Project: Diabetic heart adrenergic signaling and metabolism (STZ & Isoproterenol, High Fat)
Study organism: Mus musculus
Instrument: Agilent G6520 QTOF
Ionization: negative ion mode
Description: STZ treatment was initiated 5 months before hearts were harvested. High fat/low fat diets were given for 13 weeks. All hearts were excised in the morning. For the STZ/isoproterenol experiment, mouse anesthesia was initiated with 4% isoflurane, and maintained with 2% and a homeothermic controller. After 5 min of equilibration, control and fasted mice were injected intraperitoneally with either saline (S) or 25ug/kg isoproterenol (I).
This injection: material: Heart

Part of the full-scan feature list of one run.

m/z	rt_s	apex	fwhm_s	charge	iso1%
304.045	978	7.3e2	19	-	-
326.008	979	1.2e3	39	-	-
419.258	979	1.1e3	8	-	-
317.082	979	8.8e2	8	-	-
991.912	979	8.6e2	227	-	-
259.905	979	7.7e2	37	-	-
984.957	979	7.0e2	62	-	-
727.339	980	7.4e2	14	-	-
261.113	980	7.0e2	28	-	-
643.324	980	6.7e2	19	-	-
543.262	980	6.7e2	8	-	-
257.911	981	1.0e3	9	-	-
304.152	981	9.3e2	21	-	-
256.948	981	8.3e2	13	-	-
417.251	981	7.7e2	19	-	-
443.119	981	7.4e2	6	-	-
637.324	982	1.1e3	14	-	-
464.252	982	1.1e3	39	-	-
419.187	982	1.0e3	6	-	-
514.267	982	9.2e2	17	-	-
294.873	982	8.9e2	14	-	-
516.272	982	8.9e2	27	-	-
506.273	982	7.6e2	15	-	-
699.338	982	7.4e2	9	-	-
579.302	982	6.9e2	5	-	-
196.982	983	1.2e3	65	-	-
499.258	983	1.1e3	27	-	-
525.312	983	9.3e2	26	-	-
317.078	984	1.2e3	28	-	-
618.316	984	7.0e2	13	-	-
511.282	984	6.7e2	13	-	-
404.212	986	1.2e3	24	-	-
132.858	986	7.3e2	8	-	-
436.261	986	7.1e2	10	-	-
278.138	987	1.2e3	97	-	-
341.013	987	1.2e3	69	-	-
460.213	987	1.0e3	11	-	-
828.956	987	8.6e2	154	-	-
663.323	987	8.1e2	27	1	58
334.122	987	6.7e2	18	-	-
